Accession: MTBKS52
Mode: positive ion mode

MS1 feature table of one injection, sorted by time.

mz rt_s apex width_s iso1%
144.987 743 1.0e1 6 -
112.966 743 9.1e0 3 -
143.962 743 3.7e1 14 -
184.991 744 4.5e1 12 -
154.968 744 1.4e1 6 -
130.011 744 6.1e0 5 -
101.013 745 9.1e0 6 -
101.506 745 7.4e0 5 -
101.964 745 6.1e0 4 -
140.963 745 1.2e1 6 -
138.976 746 1.8e1 3 -
154.973 746 1.3e1 6 -
247.896 746 6.1e0 2 -
149.026 747 1.2e1 3 -
523.365 747 2.3e1 4 -
128.952 747 1.9e1 5 -
130.969 747 1.5e1 5 -
223.988 747 1.1e1 4 -
159.974 747 8.1e0 5 -
102.091 747 6.1e0 4 -
139.989 748 4.8e1 18 -
101.068 748 1.2e1 8 -
512.406 748 1.1e1 5 -
169.973 748 6.1e0 4 -
522.360 749 4.1e1 7 -
184.988 749 3.8e1 7 -
679.410 749 5.1e0 3 -
145.956 749 1.6e1 4 -
102.129 749 8.1e0 4 -
114.015 749 6.1e0 6 -
146.985 750 6.1e0 6 -
102.504 750 7.8e0 4 -
111.982 750 7.1e0 7 -
241.885 751 1.9e1 4 -
108.025 751 5.6e0 4 -
101.511 751 1.2e1 13 -
101.010 751 8.0e0 7 -
138.983 752 8.1e0 6 -
102.101 752 7.1e0 5 -
101.963 752 8.1e0 5 -
100.965 752 6.1e0 4 -
149.026 753 3.5e1 12 -
140.993 753 2.5e1 11 -
158.008 754 1.5e1 7 -
179.000 754 8.5e0 3 -
154.970 754 1.7e1 9 -
137.968 754 9.6e0 6 -
110.526 754 5.1e0 7 -
223.990 755 1.5e1 8 -
142.990 755 1.2e1 4 -
241.889 756 2.4e1 3 -
158.004 756 1.1e1 6 -
117.964 756 1.1e1 8 -
108.963 756 6.1e0 4 -
112.082 756 5.1e0 4 -
243.892 758 2.3e1 4 -
201.009 758 8.4e0 8 -
158.965 758 3.1e1 12 -
113.018 758 2.7e1 6 -
155.002 758 1.7e1 6 -
284.920 758 8.1e0 7 -
109.522 759 6.1e0 4 -
114.015 759 7.1e0 7 -
452.399 760 8.1e0 5 -
159.965 760 7.1e0 3 -
130.970 761 1.2e1 6 -
101.508 761 1.2e1 15 -
101.070 761 1.1e1 3 -
102.035 761 5.1e0 6 -
184.989 762 3.5e1 3 -
241.891 762 2.6e1 5 -
424.368 763 1.4e1 5 -
145.953 763 1.3e1 8 -
140.994 763 3.3e1 6 -
429.332 763 2.2e1 6 -
145.961 763 1.8e1 6 -
243.895 764 2.3e1 7 -
111.977 764 1.3e1 6 -
451.370 764 1.2e1 3 -
154.966 765 1.6e1 7 -
158.010 765 1.3e1 3 -
201.017 765 8.1e0 6 -
473.345 765 1.4e1 7 -
110.020 766 3.9e1 22 -
301.148 766 6.1e0 4 -
149.992 766 5.1e0 4 -
429.322 767 3.6e1 5 -
182.967 767 2.2e1 4 -
140.960 767 1.0e1 4 -
112.956 767 6.1e0 7 -
340.364 768 1.0e1 8 -
245.897 769 8.3e0 5 -
124.956 769 5.1e0 5 -
117.962 770 1.2e1 5 -
125.967 770 1.1e1 6 -
452.413 770 7.1e0 7 -
158.967 771 3.0e1 8 -
140.997 771 3.0e1 3 -
138.981 771 1.1e1 3 -
128.950 771 1.0e1 3 -
313.904 771 9.5e0 4 -
130.970 771 9.1e0 4 -
100.958 772 1.0e1 5 -
142.998 772 9.1e0 6 -
156.984 772 6.7e0 3 -
113.017 772 2.4e1 14 -
223.992 773 1.8e1 10 -
101.014 773 7.1e0 4 -
185.983 773 7.1e0 4 -
113.966 774 3.3e1 16 -
140.995 774 3.1e1 6 -
102.130 774 9.1e0 9 -
101.511 775 1.0e1 3 -
491.279 775 9.1e0 3 -
102.031 775 6.1e0 4 -
111.979 776 1.2e1 3 -
131.529 776 6.1e0 4 -
130.012 776 6.1e0 5 -
158.963 776 2.7e1 3 -
363.311 776 9.5e0 4 -
184.990 777 4.6e1 13 -
243.888 777 2.4e1 4 -
143.964 777 4.6e1 37 -
110.020 777 2.9e1 50 -
242.888 777 5.1e0 3 -
341.272 778 8.1e0 5 -
183.964 778 6.1e0 5 -
215.897 778 5.1e0 4 -
184.993 778 3.8e1 6 -
155.002 778 9.1e0 5 -
112.516 779 2.5e1 6 -
117.962 779 1.7e1 5 -
163.995 779 7.1e0 3 -
100.013 779 2.2e1 7 -
114.077 779 5.6e0 6 -
178.994 780 7.1e0 5 -
113.017 780 2.4e1 9 -
338.288 780 1.6e1 6 -
108.022 780 8.1e0 2 -
429.324 781 1.4e1 4 -
158.014 781 9.7e0 3 -
101.963 781 7.1e0 7 -
144.991 781 1.4e1 4 -
149.950 781 5.1e0 6 -
112.519 782 2.5e1 53 -
158.966 782 2.5e1 7 -
142.996 782 1.3e1 4 -
161.980 782 6.1e0 4 -
100.011 783 1.9e1 7 -
138.973 783 9.1e0 5 -
128.958 784 9.9e0 8 -
634.463 784 6.1e0 5 -
114.016 785 1.2e1 3 -
101.071 785 1.6e1 8 -
101.511 785 1.2e1 7 -
138.982 786 1.3e1 5 -
171.150 786 6.1e0 8 -
142.965 786 5.1e0 4 -
509.296 786 1.7e1 4 -
110.525 786 5.8e0 7 -
101.507 787 1.2e1 4 -
526.421 787 1.1e1 4 -
117.965 787 1.2e1 7 -
101.014 789 1.1e1 5 -
115.970 789 3.1e1 4 -
109.522 789 7.1e0 4 -
102.091 790 1.0e1 3 -
167.984 790 7.1e0 3 -
145.959 790 2.2e1 8 -
149.026 790 7.2e0 4 -
113.019 791 3.4e1 7 -
141.000 791 3.0e1 7 -
141.996 792 1.9e1 3 -
130.969 792 9.1e0 13 -
340.366 792 6.1e0 4 -
101.074 793 1.2e1 3 -
491.173 793 9.1e0 5 -
337.280 793 3.5e1 8 -
102.507 793 6.1e0 8 -
161.972 793 6.1e0 3 -
128.957 794 1.1e1 3 -
113.966 795 3.3e1 18 -
184.989 795 4.7e1 19 -
140.996 795 3.8e1 5 -
241.889 795 3.1e1 31 -
223.992 796 2.0e1 8 -
165.993 796 1.4e1 4 -
113.970 796 2.5e1 3 -
100.014 796 1.9e1 16 -
117.961 796 1.2e1 4 -
417.247 796 1.0e1 6 -
110.519 797 5.1e0 6 -
245.887 797 1.6e1 6 -
213.896 797 5.4e0 5 -
112.090 798 6.8e0 5 -
417.239 798 1.7e1 3 -
256.916 798 1.0e1 4 -
111.846 798 7.1e0 4 -
102.511 799 5.1e0 4 -
115.967 799 3.3e1 72 -
622.671 800 5.5e0 3 -
338.284 800 9.1e0 5 -
143.961 801 4.7e1 6 -
284.917 801 1.5e1 6 -
242.894 801 8.5e0 3 -
243.892 801 3.7e1 3 -
188.978 801 6.1e0 6 -
101.072 802 1.7e1 11 -
102.092 802 8.8e0 5 -
160.983 802 7.1e0 8 -
286.911 802 6.1e0 5 -
113.016 802 3.8e1 10 -
137.968 802 1.3e1 4 -
186.975 803 3.1e1 4 -
161.970 803 7.1e0 4 -
113.964 803 2.0e1 3 -
140.955 803 1.2e1 6 -
102.131 803 7.1e0 3 -
114.017 804 1.1e1 9 -
313.913 804 8.1e0 4 -
158.006 804 7.4e0 7 -
126.971 804 6.5e0 3 -
224.995 804 5.1e0 4 -
100.960 804 9.1e0 7 -
101.964 804 5.1e0 6 -
117.964 805 1.5e1 11 -
182.966 805 3.0e1 6 -
201.012 805 6.1e0 2 -
245.889 806 2.0e1 3 -
102.034 806 5.4e0 4 -
243.889 807 4.1e1 8 -
137.966 807 1.2e1 4 -
111.119 807 6.1e0 4 -
223.994 807 2.3e1 7 -
165.994 808 1.5e1 4 -
182.971 809 3.9e1 5 -
144.992 809 1.6e1 4 -
102.507 810 5.1e0 11 -
140.996 810 3.5e1 9 -
101.509 810 1.5e1 16 -
161.977 811 7.1e0 6 -
186.981 812 3.1e1 3 -
125.969 812 1.7e1 4 -
142.996 812 1.5e1 3 -
101.073 813 1.7e1 6 -
483.282 814 3.8e1 5 -
145.956 815 2.5e1 15 -
290.617 815 1.6e1 7 -
102.129 815 1.0e1 4 -
113.966 815 2.1e1 7 -
536.179 816 1.4e1 3 -
641.111 816 1.0e1 3 -
165.991 816 1.5e1 9 -
137.968 816 1.4e1 3 -
186.986 817 2.7e1 5 -
483.280 817 4.2e1 7 -
117.957 817 8.1e0 6 -
142.964 817 6.1e0 4 -
102.511 818 1.0e1 7 -
270.098 818 2.9e1 9 -
290.611 818 2.5e1 6 -
223.993 818 1.6e1 6 -
141.956 819 2.5e1 5 -
125.969 819 1.1e1 8 -
639.141 819 1.7e1 4 -
270.104 820 3.5e1 7 -
541.188 820 3.1e1 7 -
101.072 820 2.4e1 7 -
145.960 821 2.5e1 6 -
304.981 821 1.2e1 7 -
140.999 821 3.3e1 8 -
117.965 821 1.5e1 6 -
641.136 821 8.1e0 5 -
448.257 822 1.9e1 6 -
291.608 822 1.1e1 3 -
184.987 823 4.9e1 4 -
241.888 823 2.3e1 6 -
102.092 823 9.8e0 3 -
102.127 823 7.5e0 6 -
302.987 824 3.5e1 12 -
142.998 824 1.7e1 4 -
483.286 824 4.5e1 4 43
284.912 824 1.5e1 6 -
541.200 825 2.2e1 5 -
537.203 825 1.9e1 3 -
336.333 825 6.1e0 5 -
142.991 826 2.2e1 4 -
540.215 826 1.7e1 4 -
313.258 826 6.1e0 5 -
258.913 827 9.1e0 4 -
594.593 827 5.8e0 3 -
795.558 827 1.0e1 3 -
141.964 828 3.9e1 4 -
256.918 828 1.4e1 3 -
578.194 828 7.1e0 5 -
101.510 828 1.8e1 8 -
965.565 828 1.0e1 5 -
102.507 828 8.1e0 4 -
115.969 829 2.9e1 19 -
641.133 829 6.7e0 4 -
243.894 829 4.1e1 9 -
746.562 829 1.2e1 3 -
482.419 829 1.0e1 6 -
125.970 829 9.1e0 10 -
539.203 830 4.5e1 6 -
115.966 830 2.7e1 5 -
112.092 830 7.8e0 6 -
142.995 830 2.0e1 4 -
223.994 830 1.9e1 5 -
576.573 830 5.5e0 4 -
128.952 831 9.1e0 5 -
426.408 831 7.1e0 8 -
302.981 832 2.4e1 5 -
619.460 832 5.9e0 3 -
142.991 833 1.5e1 4 -
751.518 833 9.1e0 3 -
185.991 833 7.1e0 5 -
182.970 833 3.9e1 8 -
245.892 833 1.8e1 5 -
101.505 833 1.1e1 3 -
158.970 834 1.7e1 4 -
101.965 834 1.2e1 9 -
161.973 834 7.8e0 3 -
140.995 835 3.6e1 7 -
101.008 835 1.4e1 10 -
284.916 835 2.0e1 6 -
270.099 835 1.8e1 5 -
313.908 835 1.1e1 6 -
156.990 835 9.1e0 9 -
182.190 836 8.1e0 3 -
539.184 836 1.8e1 4 -
165.995 836 1.6e1 13 -
114.017 836 1.1e1 18 -
113.971 837 1.6e1 3 -
138.974 837 1.2e1 4 -
146.971 837 8.1e0 5 -
552.549 837 7.1e0 4 -
417.249 837 1.0e1 6 -
207.021 837 7.1e0 5 -
145.964 838 2.9e1 5 -
137.972 838 1.1e1 6 -
243.890 838 4.4e1 11 -
590.567 839 7.3e0 5 -
550.547 839 8.1e0 4 -
113.966 840 2.0e1 6 -
178.992 840 9.0e0 6 -
102.095 840 6.1e0 10 -
224.000 841 2.5e1 4 -
658.534 841 1.0e1 5 -
524.526 842 7.1e0 6 -
101.012 843 1.7e1 4 -
117.962 843 1.5e1 6 -
140.999 843 4.4e1 24 -
186.984 843 3.9e1 5 -
112.518 843 3.8e1 81 -
154.968 843 1.4e1 4 -
185.986 843 1.0e1 3 -
100.957 843 8.1e0 12 -
182.967 844 4.2e1 3 -
746.566 844 1.4e1 6 -
245.887 844 3.2e1 17 -
142.992 844 1.6e1 6 -
161.976 844 9.3e0 5 -
241.888 845 2.5e1 3 25
141.960 846 3.2e1 9 -
112.973 846 5.4e0 4 -
115.968 847 2.5e1 12 -
138.977 847 1.7e1 7 -
279.238 847 2.3e1 3 -
113.965 847 2.2e1 3 -
639.159 847 8.1e0 5 -
128.956 848 6.1e0 5 -
223.996 848 2.0e1 6 -
165.996 848 1.9e1 6 -
311.258 848 1.1e1 6 -
295.898 848 5.1e0 5 -
452.410 849 1.2e1 4 -
137.969 849 1.0e1 4 -
337.282 849 9.1e0 4 -
286.910 849 7.1e0 5 -
127.976 849 5.1e0 4 -
142.997 850 1.6e1 6 -
101.509 850 1.5e1 17 -
566.558 850 1.1e1 3 -
454.449 850 9.1e0 5 -
113.017 850 4.2e1 25 -
464.420 850 9.1e0 7 -
138.979 851 1.6e1 4 -
125.971 851 9.1e0 5 -
496.440 851 7.1e0 4 -
250.868 851 7.1e0 9 -
102.508 851 6.1e0 4 -
658.518 851 1.2e1 5 -
178.990 851 8.4e0 4 -
560.522 851 7.1e0 4 -
580.577 852 7.1e0 4 -
117.964 853 1.2e1 13 -
537.528 853 6.1e0 5 -
113.970 853 1.9e1 6 -
478.445 853 1.2e1 3 -
